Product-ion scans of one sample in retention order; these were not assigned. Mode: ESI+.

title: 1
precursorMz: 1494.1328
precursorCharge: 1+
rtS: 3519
ions:
  184.0729: 100.00
  265.2531: 4.63
  551.3149: 5.61
  571.8505: 4.08
  605.5490: 58.74
  606.5524: 96.63
  607.5547: 36.43
  653.0159: 3.37
  678.9789: 3.49
  989.4863: 4.59
  1004.5906: 3.83
  1050.7206: 4.69
  1163.6876: 4.12
  1185.8788: 3.93

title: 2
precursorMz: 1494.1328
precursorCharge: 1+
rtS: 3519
ions:
  605.6854: 67.04
  606.6709: 100.00
  607.6619: 44.38
  745.8586: 3.17
  746.7434: 32.89
  747.7106: 55.57
  748.6828: 30.96

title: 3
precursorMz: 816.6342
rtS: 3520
ions:
  184.0387: 100.00
  184.9809: 24.69
  186.1063: 8.95
  757.6444: 7.86
  773.5750: 17.90

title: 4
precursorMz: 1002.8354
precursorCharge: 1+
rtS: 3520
ions:
  309.2783: 12.96
  311.2935: 17.66
  340.3926: 100.00

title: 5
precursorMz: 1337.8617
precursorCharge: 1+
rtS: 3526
ions:
  567.1105: 24.66
  717.7900: 27.36
  756.0063: 29.02
  772.6421: 35.82
  970.9059: 27.46
  971.9573: 100.00
  973.0316: 72.99
  974.1023: 63.76
  1113.8198: 41.89
  1133.9871: 47.89
  1134.8569: 66.35
  1150.3896: 22.40
  1311.0264: 23.24
  1320.2495: 51.66

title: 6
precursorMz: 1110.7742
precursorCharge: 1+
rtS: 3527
ions:
  421.3985: 35.68
  476.3368: 31.00
  484.4573: 46.37
  498.4412: 100.00
  770.6368: 33.29
  855.0483: 69.35
  866.7100: 38.84
  960.9565: 24.30
  972.1282: 32.46
  1051.0421: 56.76
  1053.0566: 78.88
  1079.0583: 61.36
  1093.2341: 74.08
  1093.8792: 48.23

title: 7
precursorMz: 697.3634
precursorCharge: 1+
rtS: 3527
ions:
  305.3374: 19.65
  323.3448: 100.00
  340.0660: 28.03
  566.6845: 11.32
  678.9007: 3.96
  680.2980: 63.96

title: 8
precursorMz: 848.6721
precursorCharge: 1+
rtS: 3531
ions:
  184.0356: 36.52
  663.7448: 13.57
  665.5894: 3.95
  707.7255: 100.00
  789.7004: 23.90
  790.7869: 7.33
  830.9329: 3.55

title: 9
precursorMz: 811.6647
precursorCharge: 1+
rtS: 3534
ions:
  184.0451: 100.00
  627.7103: 3.91
  628.6243: 18.48
  751.7073: 18.40
  752.6604: 99.46
  793.7563: 22.47

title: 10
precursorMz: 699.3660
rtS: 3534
ions:
  305.3690: 16.17
  306.3760: 16.65
  307.3426: 10.02
  323.3387: 82.81
  324.4026: 41.85
  325.3459: 60.35
  340.0768: 11.62
  341.1300: 8.72
  342.0487: 22.34
  568.8065: 4.55
  681.2341: 32.50
  682.3685: 100.00

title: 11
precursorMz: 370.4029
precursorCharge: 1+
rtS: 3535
ions:
  352.4215: 100.00
  353.0464: 8.14

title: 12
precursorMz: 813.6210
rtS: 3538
ions:
  184.0273: 100.00
  185.0218: 22.51
  628.7018: 8.81
  630.6546: 4.61
  753.6671: 8.82
  754.6346: 25.12
  795.7814: 12.66

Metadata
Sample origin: Homo sapiens
Acquired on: LTQ Orbitrap Velos
This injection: treatment: mock infection (control); time: 48 h; material: primary lung fibroblasts; method: lipidomics LC-MS/MS, HSST3 column, positive mode
Study: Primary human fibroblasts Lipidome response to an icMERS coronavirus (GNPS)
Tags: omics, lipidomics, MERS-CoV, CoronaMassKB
